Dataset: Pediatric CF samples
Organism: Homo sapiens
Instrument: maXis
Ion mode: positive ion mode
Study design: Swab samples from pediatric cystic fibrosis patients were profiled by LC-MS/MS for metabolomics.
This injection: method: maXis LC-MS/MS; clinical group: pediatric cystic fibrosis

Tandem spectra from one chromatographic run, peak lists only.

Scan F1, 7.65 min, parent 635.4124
109.103  2
121.064  1
184.067  2
197.012  1
209.149  2
247.207  1
251.117  1
261.111  1
263.205  1
277.095  2
277.148  1
288.133  1
295.188  1
319.147  2
333.091  2
337.103  17
338.108  4
369.063  1
373.225  1
437.263  1
446.293  1
454.258  1
472.356  2
516.379  2
547.356  1
555.325  1
575.430  2
576.440  1
582.395  1
591.369  2
626.786  1
630.931  1
631.409  2
632.415  5
633.422  28
635.411  100

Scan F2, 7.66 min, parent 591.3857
135.113  2
151.109  1
155.094  1
163.075  2
167.102  1
205.089  2
207.047  1
247.208  1
250.080  1
263.005  1
268.210  1
277.103  1
279.151  2
308.673  1
319.228  2
337.115  3
340.219  2
355.103  2
365.133  2
385.180  2
397.348  2
399.247  2
410.169  1
411.365  2
418.470  1
425.199  1
429.372  1
429.405  1
494.239  2
501.351  2
531.380  2
547.352  3
574.396  1
588.382  2
589.390  29
591.385  100

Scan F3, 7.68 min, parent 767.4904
125.098  2
127.073  2
133.083  3
135.082  4
140.110  3
146.107  2
163.072  2
183.177  2
184.074  2
186.076  2
239.163  2
254.143  3
326.313  2
327.202  3
337.100  6
355.287  2
365.138  2
381.924  2
384.653  2
399.303  3
408.226  2
409.892  3
457.224  3
479.239  2
501.259  3
610.328  4
612.309  2
623.365  2
667.437  2
708.490  2
723.455  7
724.444  3
764.499  2
765.490  23
765.525  24
767.490  100

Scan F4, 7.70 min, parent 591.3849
125.054  2
137.134  2
139.114  3
155.098  2
160.120  2
165.129  2
189.130  2
194.196  2
227.179  2
239.027  2
248.207  2
261.222  2
267.051  3
280.260  2
287.163  2
295.293  2
297.230  2
303.114  2
320.861  2
332.231  2
337.088  3
349.190  2
389.222  2
393.347  2
407.190  3
409.344  4
428.375  2
430.342  3
475.256  2
531.396  2
547.357  4
548.342  3
588.200  2
589.299  2
589.392  39
591.386  100

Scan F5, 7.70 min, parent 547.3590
93.067  2
116.072  2
117.073  3
117.085  3
175.132  6
201.145  3
213.147  2
215.099  3
217.055  2
217.189  3
233.076  5
233.171  2
244.988  2
261.105  5
269.150  2
277.098  2
290.204  2
337.103  36
337.202  4
338.104  3
363.161  3
389.120  3
389.254  3
434.314  2
436.198  2
479.262  2
487.361  12
489.285  3
497.342  2
503.336  4
515.366  2
523.203  3
529.366  4
530.373  3
545.364  56
547.358  100

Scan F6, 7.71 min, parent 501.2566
158.983  3
176.991  2
183.072  2
215.043  23
216.046  2
219.108  2
233.055  7
261.106  3
263.178  2
265.248  2
269.051  3
271.070  2
275.101  2
287.063  3
315.067  4
327.136  4
343.128  9
345.143  8
371.117  8
372.125  2
389.133  9
399.185  11
400.188  4
400.274  2
401.201  13
402.211  2
427.178  12
443.329  5
444.334  2
445.194  34
446.197  6
446.315  2
499.299  3
499.353  3
499.385  2
501.258  100

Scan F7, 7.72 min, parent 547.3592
89.064  5
111.080  4
115.081  3
117.093  3
125.093  5
135.114  3
157.084  3
169.031  4
177.114  3
233.083  3
240.986  3
243.117  3
247.096  3
247.208  3
251.078  3
255.161  3
261.110  6
270.116  3
295.198  3
301.202  3
309.175  3
311.255  5
318.207  6
329.207  6
337.100  31
338.107  5
388.258  3
407.223  5
421.144  3
487.354  7
503.312  7
503.377  3
515.335  3
545.290  6
545.368  67
547.359  100

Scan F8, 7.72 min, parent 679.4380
184.074  2
337.104  37
338.107  6
365.135  65
366.138  17
367.140  3
445.231  7
677.476  22
679.436  100

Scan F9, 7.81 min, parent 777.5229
355.281  92
356.284  17
389.167  4
445.231  100
446.235  23

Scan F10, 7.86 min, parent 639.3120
325.197  100
326.200  23
327.206  3
337.104  86
338.107  17
339.108  4

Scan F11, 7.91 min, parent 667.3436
325.198  67
326.200  11
355.280  32
365.135  100
366.137  21
664.469  17
665.473  8

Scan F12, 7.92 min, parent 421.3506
106.988  6
133.087  4
134.984  35
152.994  100
153.998  5
162.979  47
171.006  6
180.990  84
181.990  5
198.999  11

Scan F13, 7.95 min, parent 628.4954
89.062  4
111.119  4
113.133  3
133.085  11
149.060  13
163.072  7
177.115  7
197.228  4
261.109  20
311.257  4
325.196  100
326.201  17
327.203  4
337.103  23
338.107  10
339.107  3
395.366  4
409.125  21
413.372  4
415.256  7
427.352  8
428.358  6
507.198  8

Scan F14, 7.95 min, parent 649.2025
149.059  14
337.102  100
338.105  17
365.136  6
527.171  9
528.168  4
647.419  11
649.202  56

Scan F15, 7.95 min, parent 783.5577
184.073  5
355.280  100
356.284  21
451.264  35
452.267  10

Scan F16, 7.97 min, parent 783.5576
184.072  8
355.280  100
356.283  17
357.290  4
451.264  30
452.268  8

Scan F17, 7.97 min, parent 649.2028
105.033  4
149.060  24
163.073  2
337.102  63
338.107  10
365.129  4
527.165  4
528.167  2
647.405  2
649.202  100

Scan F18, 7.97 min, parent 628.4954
87.043  4
105.030  5
115.074  3
127.148  4
131.070  3
133.086  20
149.059  30
150.060  4
163.077  8
177.112  16
261.109  42
262.112  10
263.104  3
311.253  8
312.254  6
325.195  100
326.208  9
337.103  29
338.106  12
339.105  4
382.348  3
409.122  47
410.130  14
413.377  3
415.247  3
507.197  11
508.192  5
611.466  5

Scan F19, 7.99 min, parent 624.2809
105.035  12
149.059  15
163.076  88
164.079  8
169.032  3
253.069  4
269.133  3
311.252  20
312.259  8
325.198  49
326.200  6
337.104  100
338.108  17
355.286  4
381.346  4

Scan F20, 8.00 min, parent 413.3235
79.055  6
95.050  4
95.088  5
105.069  4
107.086  7
132.089  4
139.050  5
142.069  4
145.008  5
145.103  12
147.113  5
168.071  5
171.063  4
181.052  5
200.150  6
211.066  4
227.143  5
227.182  5
228.180  4
231.082  4
231.205  5
245.011  4
277.197  3
283.260  4
285.058  5
323.082  5
329.324  4
332.241  4
335.081  6
357.296  6
359.295  4
395.373  4
396.360  4
397.285  9
411.229  4
413.323  100

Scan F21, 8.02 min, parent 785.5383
184.073  10
311.252  6
355.283  7
356.282  4
445.234  6
497.272  100
498.273  28
499.281  6

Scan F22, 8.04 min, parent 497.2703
106.077  3
121.099  3
123.081  4
133.088  10
141.021  4
152.047  3
163.099  3
172.106  3
177.110  7
178.992  3
207.104  3
208.111  3
241.153  3
261.106  4
262.114  3
283.174  11
284.170  3
301.206  3
311.070  3
329.214  3
329.316  3
367.128  6
367.209  3
395.214  5
396.196  3
401.189  3
439.207  4
441.210  20
441.312  3
442.212  4
455.161  3
477.354  3
479.394  4
494.368  3
495.344  4
497.274  100

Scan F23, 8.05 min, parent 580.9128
115.074  13
117.095  10
124.997  13
133.087  90
175.131  35
177.111  62
197.226  12
221.144  12
233.169  22
241.249  9
265.164  24
283.167  22
285.276  20
292.227  10
313.201  15
327.198  13
329.306  24
337.107  21
338.117  9
371.228  51
379.357  10
385.196  18
389.246  16
397.340  18
398.352  26
399.356  10
415.359  11
447.285  20
479.394  14
506.335  10
563.365  18
564.387  13
567.446  100
568.462  10
573.369  11
579.349  35

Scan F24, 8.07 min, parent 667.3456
133.087  5
164.069  4
195.042  5
221.136  3
325.197  69
326.201  16
338.105  3
355.282  37
356.280  5
365.097  4
365.133  100
366.135  27

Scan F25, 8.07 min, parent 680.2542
337.104  42
338.108  12
365.134  100
366.137  26
677.478  6
678.492  5

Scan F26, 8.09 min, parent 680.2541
337.103  41
338.109  7
365.134  100
366.140  17
367.143  4
677.476  11
678.481  5

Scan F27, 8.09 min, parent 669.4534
133.087  6
149.059  4
177.106  4
221.135  6
273.241  5
283.180  3
285.279  4
325.196  49
326.200  14
329.307  5
355.278  23
356.283  8
365.135  100
366.137  16
593.348  3
655.502  5
660.941  4
663.416  5
667.329  3
667.433  4

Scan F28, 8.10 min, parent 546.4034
97.064  3
97.102  3
103.053  2
119.082  2
149.059  3
178.129  2
189.158  3
190.059  3
205.119  3
225.108  2
233.077  5
245.136  2
251.161  2
262.115  2
299.122  2
299.238  2
301.202  2
318.232  2
337.103  31
338.109  16
339.117  2
349.158  2
387.201  2
390.259  3
393.300  2
415.284  2
417.256  2
435.398  2
446.313  3
447.319  2
493.761  4
536.254  2
543.193  3
544.227  3
544.642  2
546.405  100

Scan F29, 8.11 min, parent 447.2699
96.053  4
105.072  4
121.066  19
123.027  4
123.080  13
125.087  4
131.087  11
157.096  5
161.059  5
161.137  5
163.076  8
167.069  22
173.116  7
179.071  16
189.129  5
195.065  19
196.071  4
213.072  7
213.167  6
223.134  8
231.176  4
232.902  5
259.035  6
259.110  4
261.216  7
267.193  4
279.130  4
289.208  4
345.170  4
389.163  4
393.189  4
444.337  47
445.234  7
445.338  9
445.520  4
447.272  100

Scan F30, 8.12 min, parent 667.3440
133.087  5
169.032  3
173.133  4
177.109  6
189.112  3
257.082  3
301.099  4
325.198  66
326.205  18
327.208  3
337.103  4
353.071  3
355.282  29
356.283  10
365.136  100
366.137  14
537.426  4
610.336  3
631.381  3
653.305  4
665.419  4
